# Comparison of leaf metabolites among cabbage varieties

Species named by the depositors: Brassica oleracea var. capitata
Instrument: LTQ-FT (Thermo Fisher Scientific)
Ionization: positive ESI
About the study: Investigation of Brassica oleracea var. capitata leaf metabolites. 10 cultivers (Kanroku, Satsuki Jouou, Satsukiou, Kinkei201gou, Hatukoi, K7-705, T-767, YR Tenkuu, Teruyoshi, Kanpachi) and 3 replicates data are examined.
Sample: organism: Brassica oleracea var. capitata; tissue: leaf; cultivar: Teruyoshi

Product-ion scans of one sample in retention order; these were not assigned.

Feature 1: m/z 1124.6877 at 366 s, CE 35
- Peak: 994.593, Intensity: 54
- Peak: 995.644, Intensity: 78
- Peak: 1038.757, Intensity: 32
- Peak: 1065.640, Intensity: 592
- Peak: 1066.611, Intensity: 1000
- Peak: 1096.747, Intensity: 44
- Peak: 1105.825, Intensity: 181
- Peak: 1106.676, Intensity: 217

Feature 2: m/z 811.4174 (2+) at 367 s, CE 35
- Peak: 666.052, Intensity: 113
- Peak: 679.746, Intensity: 208
- Peak: 680.474, Intensity: 358
- Peak: 722.697, Intensity: 105
- Peak: 736.611, Intensity: 1000
- Peak: 737.472, Intensity: 205
- Peak: 788.183, Intensity: 167
- Peak: 793.852, Intensity: 68
- Peak: 1164.562, Intensity: 121
- Peak: 1165.593, Intensity: 116

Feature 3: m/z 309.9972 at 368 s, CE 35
- Peak: 177.116, Intensity: 53
- Peak: 201.999, Intensity: 96
- Peak: 203.986, Intensity: 184
- Peak: 209.082, Intensity: 64
- Peak: 244.065, Intensity: 271
- Peak: 245.095, Intensity: 74
- Peak: 246.107, Intensity: 553
- Peak: 247.082, Intensity: 76
- Peak: 268.031, Intensity: 559
- Peak: 281.956, Intensity: 1000

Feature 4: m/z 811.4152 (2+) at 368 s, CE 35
- Peak: 666.372, Intensity: 130
- Peak: 680.234, Intensity: 475
- Peak: 680.931, Intensity: 120
- Peak: 722.812, Intensity: 152
- Peak: 736.730, Intensity: 1000
- Peak: 737.470, Intensity: 272
- Peak: 788.462, Intensity: 187
- Peak: 793.727, Intensity: 99
- Peak: 1164.564, Intensity: 91
- Peak: 1165.499, Intensity: 167

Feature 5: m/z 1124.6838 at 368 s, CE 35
- Peak: 994.626, Intensity: 64
- Peak: 995.704, Intensity: 80
- Peak: 1038.694, Intensity: 42
- Peak: 1065.692, Intensity: 781
- Peak: 1066.667, Intensity: 1000
- Peak: 1096.650, Intensity: 32
- Peak: 1105.715, Intensity: 188
- Peak: 1106.671, Intensity: 250

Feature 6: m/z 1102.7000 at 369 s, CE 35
- Peak: 485.270, Intensity: 265
- Peak: 486.270, Intensity: 184
- Peak: 647.288, Intensity: 346
- Peak: 648.249, Intensity: 246
- Peak: 665.248, Intensity: 1000
- Peak: 666.371, Intensity: 537
- Peak: 1043.358, Intensity: 138
- Peak: 1044.336, Intensity: 173
- Peak: 1083.555, Intensity: 210
- Peak: 1084.605, Intensity: 374

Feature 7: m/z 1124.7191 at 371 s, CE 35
- Peak: 995.675, Intensity: 60
- Peak: 1038.658, Intensity: 39
- Peak: 1065.805, Intensity: 407
- Peak: 1066.633, Intensity: 1000
- Peak: 1067.656, Intensity: 31
- Peak: 1096.616, Intensity: 46
- Peak: 1105.823, Intensity: 66
- Peak: 1106.648, Intensity: 271

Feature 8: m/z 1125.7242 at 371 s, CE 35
- Peak: 996.729, Intensity: 72
- Peak: 1039.628, Intensity: 49
- Peak: 1066.903, Intensity: 258
- Peak: 1067.732, Intensity: 1000
- Peak: 1068.751, Intensity: 42
- Peak: 1097.668, Intensity: 53
- Peak: 1107.132, Intensity: 126
- Peak: 1107.805, Intensity: 313
- Peak: 1108.782, Intensity: 57

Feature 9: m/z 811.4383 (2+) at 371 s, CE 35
- Peak: 666.169, Intensity: 86
- Peak: 680.213, Intensity: 467
- Peak: 680.951, Intensity: 147
- Peak: 736.752, Intensity: 1000
- Peak: 737.469, Intensity: 344
- Peak: 788.312, Intensity: 149
- Peak: 793.733, Intensity: 106
- Peak: 1066.532, Intensity: 88
- Peak: 1164.572, Intensity: 88
- Peak: 1165.602, Intensity: 184

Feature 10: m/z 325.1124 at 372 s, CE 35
- Peak: 127.062, Intensity: 83
- Peak: 144.975, Intensity: 91
- Peak: 163.045, Intensity: 119
- Peak: 247.168, Intensity: 38
- Peak: 253.076, Intensity: 100
- Peak: 258.899, Intensity: 108
- Peak: 270.984, Intensity: 269
- Peak: 287.758, Intensity: 61
- Peak: 288.833, Intensity: 1000
- Peak: 306.966, Intensity: 72

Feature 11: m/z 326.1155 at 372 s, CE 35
- Peak: 145.014, Intensity: 58
- Peak: 162.931, Intensity: 65
- Peak: 163.989, Intensity: 54
- Peak: 254.080, Intensity: 126
- Peak: 260.048, Intensity: 91
- Peak: 269.183, Intensity: 54
- Peak: 271.967, Intensity: 288
- Peak: 282.062, Intensity: 233
- Peak: 289.062, Intensity: 153
- Peak: 289.967, Intensity: 1000

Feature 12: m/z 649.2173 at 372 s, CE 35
- Peak: 324.532, Intensity: 312
- Peak: 325.155, Intensity: 316
- Peak: 439.414, Intensity: 315
- Peak: 472.738, Intensity: 1000

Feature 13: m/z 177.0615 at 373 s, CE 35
- Peak: 61.131, Intensity: 274
- Peak: 134.093, Intensity: 1000

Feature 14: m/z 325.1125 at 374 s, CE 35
- Peak: 127.172, Intensity: 89
- Peak: 145.023, Intensity: 99
- Peak: 163.019, Intensity: 162
- Peak: 222.973, Intensity: 42
- Peak: 253.095, Intensity: 115
- Peak: 258.822, Intensity: 173
- Peak: 271.055, Intensity: 344
- Peak: 288.315, Intensity: 313
- Peak: 288.951, Intensity: 1000
- Peak: 307.029, Intensity: 85

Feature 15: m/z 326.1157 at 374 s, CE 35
- Peak: 163.090, Intensity: 84
- Peak: 164.095, Intensity: 81
- Peak: 253.911, Intensity: 126
- Peak: 258.974, Intensity: 81
- Peak: 259.998, Intensity: 93
- Peak: 269.300, Intensity: 114
- Peak: 272.078, Intensity: 345
- Peak: 282.086, Intensity: 217
- Peak: 289.290, Intensity: 157
- Peak: 289.961, Intensity: 1000

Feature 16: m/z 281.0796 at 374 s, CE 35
- Peak: 152.129, Intensity: 56
- Peak: 217.110, Intensity: 1000

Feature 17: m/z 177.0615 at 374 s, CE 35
- Peak: 61.102, Intensity: 268
- Peak: 134.080, Intensity: 1000

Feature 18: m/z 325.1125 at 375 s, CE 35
- Peak: 127.148, Intensity: 73
- Peak: 145.062, Intensity: 94
- Peak: 162.971, Intensity: 130
- Peak: 253.000, Intensity: 106
- Peak: 258.212, Intensity: 53
- Peak: 259.062, Intensity: 125
- Peak: 270.981, Intensity: 308
- Peak: 288.166, Intensity: 193
- Peak: 288.920, Intensity: 1000
- Peak: 306.959, Intensity: 83

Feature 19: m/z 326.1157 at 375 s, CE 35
- Peak: 163.000, Intensity: 84
- Peak: 163.999, Intensity: 110
- Peak: 254.109, Intensity: 137
- Peak: 260.158, Intensity: 91
- Peak: 269.192, Intensity: 313
- Peak: 271.925, Intensity: 340
- Peak: 282.087, Intensity: 289
- Peak: 289.330, Intensity: 369
- Peak: 290.014, Intensity: 1000
- Peak: 308.056, Intensity: 120

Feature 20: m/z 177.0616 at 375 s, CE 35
- Peak: 61.076, Intensity: 271
- Peak: 134.035, Intensity: 1000

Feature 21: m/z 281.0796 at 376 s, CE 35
- Peak: 152.152, Intensity: 55
- Peak: 217.063, Intensity: 1000

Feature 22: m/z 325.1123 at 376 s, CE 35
- Peak: 127.153, Intensity: 79
- Peak: 145.030, Intensity: 116
- Peak: 162.927, Intensity: 151
- Peak: 222.988, Intensity: 42
- Peak: 253.124, Intensity: 103
- Peak: 258.836, Intensity: 168
- Peak: 271.001, Intensity: 291
- Peak: 288.302, Intensity: 192
- Peak: 288.909, Intensity: 1000
- Peak: 306.961, Intensity: 98

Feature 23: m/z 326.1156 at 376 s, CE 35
- Peak: 253.901, Intensity: 117
- Peak: 259.770, Intensity: 95
- Peak: 268.181, Intensity: 226
- Peak: 269.196, Intensity: 1000
- Peak: 270.208, Intensity: 172
- Peak: 271.987, Intensity: 256
- Peak: 282.021, Intensity: 633
- Peak: 289.113, Intensity: 195
- Peak: 289.922, Intensity: 896
- Peak: 308.008, Intensity: 129

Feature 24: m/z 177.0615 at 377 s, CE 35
- Peak: 61.119, Intensity: 257
- Peak: 134.010, Intensity: 1000

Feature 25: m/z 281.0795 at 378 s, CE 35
- Peak: 152.152, Intensity: 50
- Peak: 217.037, Intensity: 1000

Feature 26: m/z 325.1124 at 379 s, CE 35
- Peak: 127.140, Intensity: 63
- Peak: 145.003, Intensity: 76
- Peak: 162.965, Intensity: 141
- Peak: 247.103, Intensity: 39
- Peak: 253.041, Intensity: 86
- Peak: 258.166, Intensity: 36
- Peak: 259.006, Intensity: 120
- Peak: 270.965, Intensity: 271
- Peak: 288.808, Intensity: 1000
- Peak: 307.063, Intensity: 67

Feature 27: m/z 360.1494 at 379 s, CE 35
- Peak: 162.978, Intensity: 33
- Peak: 180.023, Intensity: 71
- Peak: 198.102, Intensity: 48
- Peak: 288.953, Intensity: 89
- Peak: 324.856, Intensity: 1000
- Peak: 342.150, Intensity: 69
- Peak: 342.978, Intensity: 64

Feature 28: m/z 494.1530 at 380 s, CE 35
- Peak: 152.087, Intensity: 1000
- Peak: 291.091, Intensity: 45
- Peak: 313.158, Intensity: 39
- Peak: 313.906, Intensity: 119
- Peak: 331.312, Intensity: 30
- Peak: 331.967, Intensity: 67
- Peak: 475.809, Intensity: 197

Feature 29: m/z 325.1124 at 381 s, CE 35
- Peak: 127.140, Intensity: 72
- Peak: 145.010, Intensity: 76
- Peak: 163.055, Intensity: 104
- Peak: 253.044, Intensity: 104
- Peak: 258.942, Intensity: 126
- Peak: 268.217, Intensity: 51
- Peak: 271.131, Intensity: 281
- Peak: 288.188, Intensity: 160
- Peak: 288.912, Intensity: 1000
- Peak: 307.008, Intensity: 78

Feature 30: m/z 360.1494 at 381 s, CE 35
- Peak: 163.083, Intensity: 36
- Peak: 180.152, Intensity: 89
- Peak: 198.008, Intensity: 51
- Peak: 258.863, Intensity: 32
- Peak: 289.015, Intensity: 76
- Peak: 306.691, Intensity: 44
- Peak: 324.336, Intensity: 137
- Peak: 324.939, Intensity: 1000
- Peak: 342.127, Intensity: 70
- Peak: 342.813, Intensity: 147

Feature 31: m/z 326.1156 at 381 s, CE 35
- Peak: 254.070, Intensity: 93
- Peak: 260.006, Intensity: 94
- Peak: 268.160, Intensity: 214
- Peak: 269.171, Intensity: 849
- Peak: 270.206, Intensity: 112
- Peak: 271.991, Intensity: 270
- Peak: 282.040, Intensity: 272
- Peak: 289.160, Intensity: 156
- Peak: 289.917, Intensity: 1000
- Peak: 308.169, Intensity: 88

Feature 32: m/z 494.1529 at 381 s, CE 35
- Peak: 152.033, Intensity: 1000
- Peak: 313.927, Intensity: 85
- Peak: 475.722, Intensity: 86

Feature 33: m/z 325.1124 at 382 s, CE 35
- Peak: 127.160, Intensity: 81
- Peak: 144.972, Intensity: 90
- Peak: 162.974, Intensity: 166
- Peak: 253.055, Intensity: 119
- Peak: 258.930, Intensity: 170
- Peak: 268.206, Intensity: 155
- Peak: 271.022, Intensity: 322
- Peak: 288.096, Intensity: 154
- Peak: 288.825, Intensity: 1000
- Peak: 306.942, Intensity: 83

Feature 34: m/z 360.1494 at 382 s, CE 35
- Peak: 145.071, Intensity: 44
- Peak: 162.964, Intensity: 50
- Peak: 180.087, Intensity: 71
- Peak: 198.099, Intensity: 90
- Peak: 288.753, Intensity: 164
- Peak: 306.990, Intensity: 59
- Peak: 325.053, Intensity: 1000
- Peak: 342.138, Intensity: 94
- Peak: 342.836, Intensity: 346

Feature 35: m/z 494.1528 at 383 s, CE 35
- Peak: 152.138, Intensity: 1000
- Peak: 313.896, Intensity: 64
- Peak: 331.710, Intensity: 52
- Peak: 475.910, Intensity: 51

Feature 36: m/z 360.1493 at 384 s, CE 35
- Peak: 163.124, Intensity: 54
- Peak: 180.043, Intensity: 80
- Peak: 198.034, Intensity: 57
- Peak: 259.029, Intensity: 50
- Peak: 276.713, Intensity: 55
- Peak: 288.910, Intensity: 153
- Peak: 306.974, Intensity: 99
- Peak: 324.305, Intensity: 326
- Peak: 325.031, Intensity: 1000
- Peak: 342.806, Intensity: 492

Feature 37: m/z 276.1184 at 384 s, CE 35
- Peak: 130.142, Intensity: 320
- Peak: 147.086, Intensity: 1000

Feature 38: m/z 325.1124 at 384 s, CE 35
- Peak: 144.958, Intensity: 51
- Peak: 163.034, Intensity: 109
- Peak: 212.145, Intensity: 45
- Peak: 253.188, Intensity: 45
- Peak: 258.766, Intensity: 90
- Peak: 268.184, Intensity: 1000
- Peak: 269.214, Intensity: 269
- Peak: 270.956, Intensity: 163
- Peak: 288.254, Intensity: 146
- Peak: 288.946, Intensity: 456

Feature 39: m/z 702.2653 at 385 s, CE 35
- Peak: 196.194, Intensity: 454
- Peak: 659.295, Intensity: 1000
- Peak: 684.316, Intensity: 360

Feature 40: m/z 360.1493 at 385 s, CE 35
- Peak: 162.929, Intensity: 53
- Peak: 180.081, Intensity: 76
- Peak: 198.143, Intensity: 59
- Peak: 258.865, Intensity: 55
- Peak: 289.017, Intensity: 134
- Peak: 306.982, Intensity: 96
- Peak: 324.198, Intensity: 229
- Peak: 324.923, Intensity: 1000
- Peak: 342.043, Intensity: 116
- Peak: 342.785, Intensity: 525

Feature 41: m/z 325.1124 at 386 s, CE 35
- Peak: 127.107, Intensity: 90
- Peak: 145.101, Intensity: 159
- Peak: 162.958, Intensity: 177
- Peak: 253.043, Intensity: 77
- Peak: 258.872, Intensity: 148
- Peak: 268.176, Intensity: 558
- Peak: 269.158, Intensity: 166
- Peak: 270.939, Intensity: 271
- Peak: 288.801, Intensity: 1000
- Peak: 307.037, Intensity: 98

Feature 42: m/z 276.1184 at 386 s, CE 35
- Peak: 130.079, Intensity: 340
- Peak: 147.178, Intensity: 1000

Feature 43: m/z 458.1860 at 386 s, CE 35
- Peak: 260.026, Intensity: 1000
- Peak: 277.593, Intensity: 439
- Peak: 325.057, Intensity: 706

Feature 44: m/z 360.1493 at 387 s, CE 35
- Peak: 162.965, Intensity: 55
- Peak: 180.049, Intensity: 54
- Peak: 198.078, Intensity: 51
- Peak: 288.938, Intensity: 192
- Peak: 306.378, Intensity: 52
- Peak: 307.054, Intensity: 99
- Peak: 324.104, Intensity: 181
- Peak: 324.851, Intensity: 1000
- Peak: 342.171, Intensity: 175
- Peak: 342.960, Intensity: 503

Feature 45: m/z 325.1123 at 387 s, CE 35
- Peak: 127.144, Intensity: 119
- Peak: 144.994, Intensity: 148
- Peak: 162.922, Intensity: 232
- Peak: 253.051, Intensity: 129
- Peak: 258.982, Intensity: 167
- Peak: 268.164, Intensity: 483
- Peak: 269.177, Intensity: 218
- Peak: 271.048, Intensity: 336
- Peak: 288.181, Intensity: 202
- Peak: 288.878, Intensity: 1000

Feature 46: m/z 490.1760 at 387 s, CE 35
- Peak: 148.058, Intensity: 1000
- Peak: 309.825, Intensity: 76
- Peak: 327.705, Intensity: 42

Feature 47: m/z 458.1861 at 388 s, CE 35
- Peak: 133.968, Intensity: 1000
- Peak: 295.436, Intensity: 421
- Peak: 440.415, Intensity: 205

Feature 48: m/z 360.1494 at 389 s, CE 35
- Peak: 162.857, Intensity: 67
- Peak: 180.045, Intensity: 65
- Peak: 198.170, Intensity: 78
- Peak: 258.891, Intensity: 48
- Peak: 276.889, Intensity: 65
- Peak: 288.979, Intensity: 197
- Peak: 306.754, Intensity: 157
- Peak: 324.239, Intensity: 293
- Peak: 324.897, Intensity: 1000
- Peak: 342.780, Intensity: 703

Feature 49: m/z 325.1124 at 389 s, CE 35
- Peak: 127.161, Intensity: 104
- Peak: 145.016, Intensity: 130
- Peak: 162.948, Intensity: 235
- Peak: 253.086, Intensity: 105
- Peak: 258.831, Intensity: 167
- Peak: 268.177, Intensity: 286
- Peak: 269.217, Intensity: 127
- Peak: 271.043, Intensity: 297
- Peak: 288.091, Intensity: 139
- Peak: 288.933, Intensity: 1000

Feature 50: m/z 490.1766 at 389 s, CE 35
- Peak: 148.126, Intensity: 1000
- Peak: 309.873, Intensity: 40
- Peak: 324.844, Intensity: 35
- Peak: 327.230, Intensity: 38
- Peak: 327.886, Intensity: 31

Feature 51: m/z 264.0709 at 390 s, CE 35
- Peak: 200.134, Intensity: 39
- Peak: 228.039, Intensity: 219
- Peak: 246.039, Intensity: 1000

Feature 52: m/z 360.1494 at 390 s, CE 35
- Peak: 127.153, Intensity: 48
- Peak: 162.877, Intensity: 64
- Peak: 180.170, Intensity: 69
- Peak: 198.132, Intensity: 53
- Peak: 288.889, Intensity: 200
- Peak: 306.889, Intensity: 79
- Peak: 324.257, Intensity: 295
- Peak: 324.955, Intensity: 1000
- Peak: 342.234, Intensity: 154
- Peak: 342.955, Intensity: 514

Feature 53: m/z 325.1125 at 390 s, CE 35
- Peak: 127.056, Intensity: 120
- Peak: 145.010, Intensity: 133
- Peak: 162.981, Intensity: 245
- Peak: 252.949, Intensity: 127
- Peak: 258.888, Intensity: 174
- Peak: 268.205, Intensity: 1000
- Peak: 269.201, Intensity: 439
- Peak: 271.052, Intensity: 328
- Peak: 288.210, Intensity: 262
- Peak: 288.890, Intensity: 952

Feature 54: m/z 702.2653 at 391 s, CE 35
- Peak: 684.793, Intensity: 1000

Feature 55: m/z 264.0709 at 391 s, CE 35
- Peak: 200.056, Intensity: 43
- Peak: 228.025, Intensity: 202
- Peak: 246.064, Intensity: 1000

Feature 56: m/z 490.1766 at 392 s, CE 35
- Peak: 148.139, Intensity: 1000
- Peak: 310.188, Intensity: 47
- Peak: 327.866, Intensity: 31

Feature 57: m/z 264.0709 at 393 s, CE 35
- Peak: 200.052, Intensity: 35
- Peak: 228.156, Intensity: 206
- Peak: 246.042, Intensity: 1000

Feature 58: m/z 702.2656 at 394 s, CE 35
- Peak: 358.305, Intensity: 538
- Peak: 490.398, Intensity: 415
- Peak: 684.768, Intensity: 1000
- Peak: 685.513, Intensity: 90

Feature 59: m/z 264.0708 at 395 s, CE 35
- Peak: 200.133, Intensity: 38
- Peak: 228.055, Intensity: 221
- Peak: 246.039, Intensity: 1000

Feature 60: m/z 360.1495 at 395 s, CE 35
- Peak: 127.116, Intensity: 44
- Peak: 163.012, Intensity: 54
- Peak: 180.116, Intensity: 70
- Peak: 198.079, Intensity: 50
- Peak: 288.963, Intensity: 135
- Peak: 306.807, Intensity: 90
- Peak: 324.231, Intensity: 256
- Peak: 324.909, Intensity: 1000
- Peak: 342.298, Intensity: 140
- Peak: 342.923, Intensity: 403
